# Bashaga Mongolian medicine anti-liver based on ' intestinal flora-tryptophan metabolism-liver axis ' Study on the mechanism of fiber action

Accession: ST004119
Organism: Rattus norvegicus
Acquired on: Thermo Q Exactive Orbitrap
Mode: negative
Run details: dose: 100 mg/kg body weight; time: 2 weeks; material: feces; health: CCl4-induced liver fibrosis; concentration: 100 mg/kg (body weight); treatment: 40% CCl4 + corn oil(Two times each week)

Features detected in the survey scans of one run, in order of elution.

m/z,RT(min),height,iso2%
163.928,1.95,1.2e5,-
213.916,1.95,7.7e4,-
225.926,1.99,1.2e5,-
196.926,1.99,3.7e4,-
247.899,1.99,2.8e4,-
249.892,2.02,4.6e4,-
152.894,2.02,4.3e4,-
320.886,2.02,4.0e4,-
172.862,2.02,3.7e4,-
270.915,2.02,3.7e4,-
197.889,2.02,3.5e4,-
268.505,2.02,2.9e4,-
190.928,2.05,3.7e5,-
102.947,2.05,1.3e5,-
268.920,2.05,1.3e5,-
224.921,2.05,1.2e5,-
224.908,2.05,9.9e4,-
124.890,2.05,9.1e4,-
226.909,2.05,8.7e4,-
198.936,2.05,5.9e4,-
182.918,2.05,5.9e4,-
263.866,2.05,5.2e4,-
316.778,2.05,4.2e4,-
116.923,2.05,4.1e4,-
246.864,2.05,4.0e4,-
218.853,2.05,3.5e4,-
349.866,2.05,3.2e4,-
305.860,2.05,2.8e4,-
218.868,2.05,2.8e4,-
216.853,2.08,2.8e5,-
207.918,2.08,1.5e5,-
216.880,2.08,9.8e4,-
278.865,2.08,8.5e4,-
196.884,2.08,8.1e4,-
258.901,2.08,7.7e4,-
232.939,2.08,7.5e4,-
189.865,2.08,7.2e4,-
215.868,2.08,6.5e4,-
286.896,2.08,5.8e4,-
233.855,2.08,5.7e4,-
187.850,2.08,5.5e4,-
303.887,2.08,5.4e4,-
362.875,2.08,5.2e4,-
197.901,2.08,5.0e4,-
217.865,2.08,4.7e4,-
189.850,2.08,4.6e4,-
192.928,2.08,4.4e4,-
241.882,2.08,4.3e4,-
257.856,2.08,4.0e4,-
186.933,2.08,3.4e4,-
205.935,2.08,3.3e4,-
206.824,2.08,3.2e4,-
338.859,2.08,3.1e4,-
183.912,2.08,3.0e4,-
144.958,2.08,3.0e4,-
248.921,2.08,3.0e4,-
276.868,2.12,3.2e5,-
122.893,2.12,2.9e5,-
103.919,2.12,2.1e5,-
247.892,2.12,1.7e5,-
231.882,2.12,1.4e5,-
207.836,2.12,1.4e5,-
125.872,2.12,1.2e5,-
157.862,2.12,1.0e5,-
179.935,2.12,9.9e4,-
127.869,2.12,8.8e4,-
234.855,2.12,8.2e4,-
208.936,2.12,7.2e4,-
206.860,2.12,6.9e4,-
324.846,2.12,6.9e4,-
218.876,2.12,6.8e4,-
217.853,2.12,6.3e4,-
241.911,2.12,5.9e4,-
262.858,2.12,5.4e4,-
205.915,2.12,5.1e4,-
209.833,2.12,5.0e4,-
242.887,2.12,4.9e4,-
317.936,2.12,4.9e4,-
261.875,2.12,4.5e4,-
259.835,2.12,4.3e4,-
249.929,2.12,4.3e4,-
179.841,2.12,3.9e4,-
280.868,2.12,3.4e4,-
159.893,2.12,3.2e4,-
118.997,2.12,2.9e4,-
250.846,2.12,2.9e4,-
133.013,2.15,3.7e5,-
203.845,2.15,8.5e4,-
205.860,2.15,6.8e4,-
235.843,2.15,5.6e4,-
278.841,2.15,5.4e4,-
163.913,2.15,4.6e4,-
115.002,2.15,3.7e4,-
336.858,2.15,3.3e4,-
153.022,2.15,2.9e4,-
307.856,2.19,1.8e5,-
148.918,2.19,4.6e4,-
295.843,2.19,3.3e4,-
214.859,2.19,3.1e4,-
210.088,2.23,3.4e5,-
259.877,2.23,1.6e5,-
203.855,2.23,9.4e4,-
291.883,2.23,3.3e4,-
142.875,2.23,3.3e4,-
118.926,2.25,1.7e5,-
146.922,2.25,1.0e5,-
188.857,2.25,7.7e4,-
310.013,2.25,4.9e4,-
264.961,2.25,3.9e4,-
230.874,2.25,3.8e4,-
114.950,2.25,3.0e4,-
290.853,2.25,2.9e4,-
245.971,2.29,3.4e5,-
226.823,2.29,1.7e5,-
232.858,2.29,1.1e5,-
290.968,2.29,9.6e4,-
116.034,2.29,6.6e4,-
163.896,2.29,6.4e4,-
253.842,2.29,6.1e4,-
262.961,2.29,5.6e4,-
104.927,2.29,5.5e4,-
244.962,2.29,4.9e4,-
231.023,2.29,4.7e4,-
307.958,2.29,4.7e4,-
180.918,2.29,4.0e4,-
231.894,2.29,4.0e4,-
214.892,2.29,3.9e4,-
233.879,2.29,3.9e4,-
314.968,2.29,3.6e4,-
316.893,2.29,3.6e4,-
261.953,2.29,3.3e4,-
299.926,2.29,3.2e4,-
327.956,2.29,2.9e4,-
106.942,2.29,2.8e4,-
217.082,2.33,2.1e5,-
240.902,2.33,1.7e5,-
178.833,2.33,1.6e5,-
270.910,2.33,1.6e5,-
297.929,2.33,1.1e5,-
272.908,2.33,9.8e4,-
324.948,2.33,9.8e4,-
322.114,2.33,9.7e4,-
228.967,2.33,9.2e4,-
288.953,2.33,7.2e4,-
159.859,2.33,5.3e4,-
174.863,2.33,3.6e4,-
201.980,2.33,3.5e4,-
317.008,2.33,3.2e4,-
187.904,2.33,3.1e4,-
249.848,2.36,5.3e5,-
251.846,2.36,3.5e5,-
262.002,2.36,1.6e5,-
204.863,2.36,8.8e4,-
275.088,2.36,6.6e4,-
205.852,2.36,6.4e4,-
111.019,2.36,6.3e4,-
278.992,2.36,5.8e4,-
149.912,2.36,5.5e4,-
260.994,2.36,5.4e4,-
297.982,2.36,4.8e4,-
172.060,2.36,4.3e4,-
215.996,2.36,3.8e4,-
220.834,2.36,3.4e4,-
178.915,2.36,3.4e4,-
308.863,2.36,3.4e4,-
246.886,2.36,3.4e4,-
233.843,2.36,3.2e4,-
341.836,2.36,3.0e4,-
447.209,2.36,3.0e4,-
224.826,2.40,5.0e5,-
176.836,2.40,1.9e5,-
205.839,2.40,1.4e5,-
180.830,2.40,5.9e4,-
163.846,2.40,4.6e4,-
163.940,2.40,4.0e4,-
177.844,2.40,3.9e4,-
247.853,2.40,3.6e4,-
350.109,2.43,9.5e4,-
182.045,2.43,3.9e4,-
355.975,2.43,3.6e4,-
202.028,2.46,2.7e5,-
166.995,2.46,8.7e4,-
200.997,2.46,7.3e4,-
315.861,2.46,7.1e4,-
333.130,2.46,6.6e4,-
145.061,2.46,5.2e4,-
344.864,2.46,5.1e4,-
335.146,2.46,5.0e4,-
245.956,2.46,4.5e4,-
244.046,2.46,4.4e4,-
234.910,2.46,3.9e4,-
151.006,2.46,3.8e4,-
156.959,2.46,3.5e4,-
250.998,2.46,3.5e4,-
275.023,2.46,3.4e4,-
263.929,2.46,3.4e4,-
296.898,2.46,3.4e4,-
238.002,2.46,3.1e4,-
665.213,2.46,3.1e4,-
101.023,2.50,4.4e5,-
245.078,2.50,3.9e5,-
188.001,2.50,3.6e5,-
244.939,2.50,3.5e5,-
236.023,2.50,3.5e5,-
355.948,2.50,2.9e5,-
200.949,2.50,2.7e5,-
238.976,2.50,2.3e5,-
233.972,2.50,2.2e5,-
204.087,2.50,1.9e5,-
218.103,2.50,1.8e5,-
153.029,2.50,1.6e5,-
187.108,2.50,1.6e5,-
225.091,2.50,1.4e5,-
184.072,2.50,1.2e5,-
306.113,2.50,1.2e5,-
261.929,2.50,1.2e5,-
140.082,2.50,1.1e5,-
288.120,2.50,1.1e5,-
285.942,2.50,1.1e5,-
473.151,2.50,1.1e5,-
150.041,2.50,1.1e5,-
187.072,2.50,1.1e5,-
209.012,2.50,1.0e5,-
217.119,2.50,1.0e5,-
231.098,2.50,1.0e5,-
519.156,2.50,1.0e5,-
243.000,2.50,9.7e4,-
331.034,2.50,9.6e4,-
261.941,2.50,9.4e4,-
289.936,2.50,9.0e4,-
228.936,2.50,8.9e4,-
269.879,2.50,8.6e4,-
337.071,2.50,7.8e4,-
183.946,2.50,7.7e4,-
318.130,2.50,7.4e4,-
343.947,2.50,7.3e4,-
208.028,2.50,7.1e4,-
536.146,2.50,7.0e4,-
321.130,2.50,6.5e4,-
283.998,2.50,6.3e4,-
178.017,2.50,6.3e4,-
291.083,2.50,5.9e4,-
163.006,2.50,5.9e4,-
344.955,2.50,5.8e4,-
201.087,2.50,5.4e4,-
172.953,2.50,5.3e4,-
229.991,2.50,5.3e4,-
277.039,2.50,5.3e4,-
312.055,2.50,5.3e4,-
226.928,2.50,5.2e4,-
215.114,2.50,5.0e4,-
399.114,2.50,4.8e4,-
341.109,2.50,4.5e4,-
263.034,2.50,4.2e4,-
319.114,2.50,4.1e4,-
266.921,2.50,4.0e4,-
200.933,2.50,4.0e4,-
242.078,2.50,3.7e4,-
458.061,2.50,3.7e4,-
267.018,2.50,3.6e4,-
198.088,2.50,3.5e4,-
194.985,2.50,3.5e4,-
171.077,2.50,3.3e4,-
195.032,2.50,3.3e4,-
294.029,2.50,3.2e4,-
163.060,2.50,3.2e4,-
390.869,2.50,3.1e4,-
266.034,2.50,2.9e4,-
283.973,2.50,2.9e4,-
217.951,2.50,2.8e4,-
251.077,2.54,5.2e5,-
299.958,2.54,2.0e5,-
171.946,2.54,6.5e4,-
351.002,2.54,5.9e4,-
309.040,2.54,5.0e4,-
387.985,2.54,4.5e4,-
188.948,2.54,4.0e4,-
210.945,2.54,3.9e4,-
127.014,2.54,3.5e4,-
220.072,2.54,3.1e4,-
262.129,2.54,2.9e4,-
305.135,2.57,9.0e4,-
305.081,2.57,5.6e4,-
212.945,2.57,5.0e4,-
256.950,2.57,3.9e4,-
261.145,2.57,3.5e4,-
351.192,2.57,2.9e4,-
205.028,2.61,1.3e5,-
280.104,2.61,1.1e5,-
213.882,2.61,3.4e4,-
275.125,2.64,1.7e5,-
148.043,2.64,1.6e5,-
143.045,2.64,1.2e5,-
281.125,2.64,1.1e5,-
293.974,2.64,1.1e5,-
233.952,2.64,3.9e4,-
310.964,2.64,3.8e4,-
160.892,2.64,3.8e4,-
207.930,2.68,5.2e5,-
174.040,2.68,4.6e5,-
161.913,2.68,4.5e5,-
221.949,2.68,3.9e5,-
137.034,2.68,3.5e5,-
261.851,2.68,1.6e5,-
252.916,2.68,1.5e5,-
284.958,2.68,1.2e5,-
175.071,2.68,1.2e5,-
209.948,2.68,1.2e5,-
173.925,2.68,1.1e5,-
132.065,2.68,1.1e5,-
240.924,2.68,1.0e5,-
352.853,2.68,9.5e4,-
225.926,2.68,9.5e4,-
273.966,2.68,9.4e4,-
145.930,2.68,9.4e4,-
511.177,2.68,9.0e4,-
267.955,2.68,7.9e4,-
278.853,2.68,7.7e4,-
199.850,2.68,6.9e4,-
312.953,2.68,6.8e4,-
217.860,2.68,6.4e4,-
236.961,2.68,5.5e4,-
162.892,2.68,5.5e4,-
162.913,2.68,5.4e4,-
239.903,2.68,5.3e4,-
116.931,2.68,5.2e4,-
200.858,2.68,4.9e4,-
156.894,2.68,3.7e4,-
119.906,2.68,3.5e4,-
262.851,2.68,3.0e4,-
144.922,2.71,2.8e5,-
309.856,2.71,6.4e4,-
117.918,2.71,4.9e4,-
233.930,2.71,3.1e4,-
272.089,2.74,2.0e5,-
113.925,2.74,6.3e4,-
164.057,2.78,4.9e5,-
257.971,2.78,4.8e5,-
457.120,2.78,4.7e5,-
171.910,2.78,2.9e5,-
179.001,2.78,2.5e5,-
296.956,2.78,1.9e5,-
347.146,2.78,1.6e5,-
337.070,2.78,1.5e5,-
132.922,2.78,1.4e5,-
215.103,2.78,1.1e5,-
300.120,2.78,1.1e5,-
271.130,2.78,1.0e5,-
242.114,2.78,9.5e4,-
258.109,2.78,9.3e4,-
229.119,2.78,8.6e4,-
193.071,2.78,8.5e4,-
358.162,2.78,8.5e4,-
360.141,2.78,8.2e4,-
214.021,2.78,7.5e4,-
166.050,2.78,6.3e4,-
220.082,2.78,5.9e4,-
190.071,2.78,5.3e4,-
160.024,2.78,5.3e4,-
797.254,2.78,4.9e4,-
236.067,2.78,4.1e4,-
635.202,2.78,4.0e4,-
185.056,2.78,3.8e4,-
196.072,2.78,3.5e4,-
245.114,2.81,5.2e5,-
291.018,2.81,4.8e5,-
307.097,2.81,3.6e5,-
216.098,2.81,3.5e5,-
320.044,2.81,3.1e5,-
259.986,2.81,2.9e5,-
232.082,2.81,2.6e5,-
154.050,2.81,2.5e5,-
301.104,2.81,2.4e5,-
320.098,2.81,2.2e5,-
152.022,2.81,2.2e5,-
108.019,2.81,2.2e5,-
173.092,2.81,2.2e5,-
279.018,2.81,2.1e5,-
595.108,2.81,2.1e5,-
313.140,2.81,2.0e5,-
289.140,2.81,2.0e5,-
253.039,2.81,2.0e5,-
277.038,2.81,2.0e5,-
234.098,2.81,1.9e5,-
200.056,2.81,1.9e5,-
302.135,2.81,1.9e5,-
170.045,2.81,1.9e5,-
237.007,2.81,1.8e5,-
227.023,2.81,1.7e5,-
147.029,2.81,1.7e5,-
225.043,2.81,1.6e5,-
349.161,2.81,1.5e5,-
260.077,2.81,1.5e5,-
167.037,2.81,1.4e5,-
407.167,2.81,1.3e5,-
216.051,2.81,1.2e5,-
243.098,2.81,1.1e5,-
189.040,2.81,1.1e5,-
217.017,2.81,1.1e5,-
324.130,2.81,1.1e5,-
